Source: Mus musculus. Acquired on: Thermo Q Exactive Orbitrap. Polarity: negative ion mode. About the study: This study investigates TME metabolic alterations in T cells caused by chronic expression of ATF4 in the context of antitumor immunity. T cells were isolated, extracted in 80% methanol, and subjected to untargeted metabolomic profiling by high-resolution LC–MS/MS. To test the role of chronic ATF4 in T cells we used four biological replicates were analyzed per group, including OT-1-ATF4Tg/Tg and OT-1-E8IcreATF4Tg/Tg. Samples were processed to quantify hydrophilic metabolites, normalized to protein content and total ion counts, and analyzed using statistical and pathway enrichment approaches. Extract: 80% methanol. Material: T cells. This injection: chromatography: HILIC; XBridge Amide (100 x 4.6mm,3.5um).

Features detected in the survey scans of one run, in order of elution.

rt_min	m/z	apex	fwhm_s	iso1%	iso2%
18.62	129.0193	1.1e5	16	-	-
18.62	131.0842	9.3e4	24	-	-
18.62	156.9975	5.3e4	19	-	-
18.62	132.0940	4.6e4	79	-	-
18.62	142.9961	2.4e4	71	-	-
18.62	173.0046	2.0e4	107	-	-
18.65	172.9579	1.6e5	212	-	-
18.65	89.0154	1.3e5	22	-	-
18.65	130.0709	6.2e4	29	-	-
18.65	116.0576	2.2e4	64	-	-
18.68	130.0824	2.1e5	41	-	-
18.68	89.0356	7.6e4	7	-	-
18.68	88.8489	3.8e4	33	-	-
18.68	158.0611	2.8e4	71	-	-
18.70	89.0347	1.1e5	26	-	-
18.70	129.0509	5.1e4	50	-	-
18.70	119.0304	4.7e4	28	-	-
18.70	118.8980	3.4e4	31	-	-
18.70	130.9136	2.5e4	34	-	-
18.70	94.0298	2.4e4	34	-	-
18.70	156.9835	2.0e4	19	-	-
18.70	138.0307	2.0e4	16	-	-
18.73	89.0304	5.0e4	28	-	-
18.73	89.0387	3.0e4	17	-	-
18.73	176.8434	2.0e4	33	-	-
18.76	127.0013	4.2e4	45	-	-
18.82	74.0248	4.4e5	14	-	-
18.82	89.1127	4.1e5	21	-	-
18.82	88.9359	2.9e5	10	-	-
18.82	130.2430	1.8e5	52	-	-
18.82	116.2028	7.3e4	22	-	-
18.82	119.1711	4.6e4	22	-	-
18.82	129.2095	4.0e4	21	-	-
18.82	131.2287	3.4e4	40	-	-
18.82	234.0981	2.2e4	85	-	-
18.85	89.0152	9.2e4	10	-	-
18.88	130.1052	4.6e4	7	-	-
18.91	89.1132	1.8e5	9	-	-
18.91	129.0194	1.1e5	14	-	-
18.91	89.0151	1.1e5	29	-	-
18.96	89.0218	4.3e5	22	-	-
18.96	89.0343	1.0e5	12	-	-
18.99	110.0247	8.1e4	560	-	-
18.99	131.0841	8.0e4	14	-	-
18.99	116.0681	7.0e4	19	-	-
18.99	119.0313	4.4e4	12	-	-
18.99	207.0508	2.4e4	100	-	-
19.02	144.0302	3.5e4	79	-	-
19.05	89.0471	2.0e5	26	-	-
19.05	116.1051	3.1e4	55	-	-
19.05	116.0778	3.0e4	21	-	-
19.08	89.0014	1.8e5	26	-	-
19.11	89.1126	2.3e5	7	-	-
19.11	130.0829	2.0e5	47	-	-
19.11	130.2429	9.1e4	9	-	-
19.11	156.9976	5.3e4	12	-	-
19.11	209.9340	2.4e4	48	-	-
19.11	78.9861	2.2e4	93	-	-
19.14	129.0193	1.1e5	14	-	-
19.14	131.0841	8.1e4	55	-	-
19.14	116.0757	6.9e4	45	-	-
19.14	130.1042	5.1e4	17	-	-
19.14	159.1026	4.6e4	290	-	-
19.14	217.1192	3.4e4	12	-	-
19.16	141.0556	2.2e4	181	-	-
19.19	116.0672	6.3e4	28	-	-
19.19	129.0511	4.8e4	22	-	-
19.19	119.0305	4.8e4	64	-	-
19.19	104.0433	4.4e4	104	-	-
19.19	173.1012	3.8e4	162	-	-
19.19	118.0145	2.1e4	45	-	-
19.22	120.0383	2.9e5	38	-	-
19.22	89.0478	1.6e5	12	-	-
19.22	89.0351	8.5e4	17	-	-
19.22	130.1281	6.2e4	24	-	-
19.22	179.0561	5.8e4	199	-	-
19.22	131.0927	4.6e4	26	-	-
19.22	129.0952	2.1e4	78	-	-
19.28	89.0024	1.8e5	17	-	-
19.28	89.0342	9.8e4	24	-	-
19.28	187.0419	3.2e4	104	-	-
19.28	293.1756	3.1e4	174	-	-
19.28	138.0561	2.7e4	255	-	-
19.28	143.1076	2.0e4	29	-	-
19.31	89.1133	2.4e5	12	-	-
19.31	88.9372	1.9e5	7	-	-
19.31	129.9328	6.8e4	10	-	-
19.31	132.0567	2.3e4	69	-	-
19.34	89.0147	1.1e5	16	-	-
19.34	156.9975	5.7e4	16	-	-
19.34	130.0704	4.2e4	16	-	-
19.34	176.8433	3.1e4	54	-	-
19.34	89.0375	2.9e4	29	-	-
19.34	172.0616	2.9e4	45	-	-
19.34	178.8433	2.3e4	21	-	-
19.37	248.9731	6.4e4	145	-	-
19.37	128.0304	2.5e4	93	-	-
19.37	162.0560	2.4e4	29	-	-
19.37	131.0462	2.1e4	62	-	-
19.39	108.0455	3.4e4	69	-	-
19.42	100.0039	9.0e4	549	-	-
19.42	83.0253	8.6e4	469	-	-
19.42	145.0870	4.2e4	208	-	-
19.42	286.9118	2.4e4	40	-	-
19.42	116.0860	2.1e4	88	-	-
19.45	89.0474	1.5e5	9	-	-
19.45	136.8629	2.1e4	38	-	-
19.45	156.9834	2.0e4	24	-	-
19.48	131.0349	2.0e5	36	-	-
19.48	89.0341	1.2e5	10	-	-
19.48	132.8678	6.5e4	38	-	-
19.48	116.0758	6.4e4	31	-	-
19.48	130.0958	4.4e4	17	-	-
19.51	156.9975	6.5e4	10	-	-
19.54	134.8651	5.8e4	31	-	-
19.57	89.1128	3.8e5	17	-	-
19.57	88.9359	2.5e5	7	-	-
19.57	130.2430	1.5e5	22	-	-
19.57	116.2030	6.4e4	26	-	-
19.57	88.8490	4.0e4	10	-	-
19.57	130.0968	3.0e4	82	-	-
19.57	124.0515	2.3e4	80	-	-
19.57	141.1926	2.0e4	68	-	-
19.57	128.1872	2.0e4	38	-	-
19.60	156.9974	5.2e4	9	-	-
19.60	90.0189	2.5e4	218	-	-
19.65	89.0470	1.9e5	21	-	-
19.68	130.0824	1.8e5	33	-	-
19.68	89.0149	8.8e4	28	-	-
19.68	129.0625	2.2e4	19	-	-
19.71	88.9368	1.7e5	14	-	-
19.71	97.0405	1.3e5	401	-	-
19.71	89.0339	1.1e5	19	-	-
19.71	136.0073	3.1e4	62	-	-
19.71	91.0555	2.8e4	74	-	-
19.71	180.0778	2.2e4	45	-	-
19.71	138.0301	2.0e4	33	-	-
19.74	154.0873	3.4e4	170	-	-
19.74	116.1055	2.9e4	21	-	-
19.74	119.0699	2.4e4	86	-	-
19.77	89.0220	4.1e5	33	-	-
19.77	119.0305	5.5e4	31	-	-
19.77	131.0662	5.0e4	162	-	-
19.77	115.9398	3.7e4	23	-	-
19.77	130.9134	2.7e4	52	-	-
19.80	89.1136	1.3e5	10	-	-
19.80	129.9329	6.7e4	14	-	-
19.80	130.2441	4.9e4	10	-	-
19.80	115.9415	2.6e4	35	-	-
19.80	131.0544	2.5e4	26	-	-
19.83	118.0411	2.8e4	103	-	-
19.83	89.0107	2.4e4	38	-	-
19.86	89.0025	1.8e5	19	-	-
19.86	130.1044	3.4e4	17	-	-
19.88	89.0341	8.9e4	12	-	-
19.88	116.0756	5.2e4	26	-	-
19.88	130.0984	2.9e4	9	-	-
19.91	89.0153	1.1e5	36	-	-
19.91	160.9114	4.1e4	62	-	-
19.91	99.0087	2.7e4	54	-	-
19.91	130.0771	2.3e4	23	-	-
19.94	130.0825	1.6e5	56	-	-
19.94	129.0509	5.9e4	64	-	-
19.94	116.0679	5.3e4	23	-	-
19.94	119.0309	5.3e4	33	-	-
19.94	156.9840	2.4e4	16	-	-
19.94	86.0250	2.1e4	131	-	-
19.97	131.0349	2.0e5	71	-	-
19.97	89.1135	1.2e5	5	-	-
19.97	121.0390	6.0e4	204	-	-
19.97	158.9118	4.9e4	98	-	-
20.00	156.9976	6.2e4	33	-	-
20.03	89.0017	1.7e5	21	-	-
20.03	208.9345	1.5e5	221	-	-
20.03	232.9788	7.3e4	143	-	-
20.06	131.0840	6.3e4	12	-	-
20.06	116.0762	6.1e4	35	-	-
20.06	116.0434	5.4e4	179	-	-
20.09	89.0470	1.8e5	9	-	-
20.09	88.9375	1.5e5	14	-	-
20.09	129.9331	4.9e4	10	-	-
20.09	129.2095	4.4e4	42	-	-
20.09	119.1711	4.4e4	23	-	-
20.11	119.0304	5.1e4	17	-	-
20.11	127.0013	4.1e4	71	-	-
20.14	130.0510	2.3e5	19	-	-
20.14	89.0028	1.2e5	16	-	-
20.14	116.0674	5.4e4	21	-	-
20.14	131.0667	4.6e4	76	-	-
20.14	137.0437	4.2e4	234	-	-
20.14	92.0256	2.4e4	127	-	-
20.17	89.0144	6.6e4	7	-	-
20.17	118.8986	3.7e4	16	-	-
20.17	128.9016	3.1e4	12	-	-
20.20	88.9367	2.7e5	10	-	-
20.20	111.0087	1.6e5	9	-	-
20.20	85.0299	3.9e4	23	-	-
20.20	175.0612	2.4e4	16	-	-
20.20	116.0776	2.2e4	14	-	-
20.23	165.0193	5.8e4	66	-	-
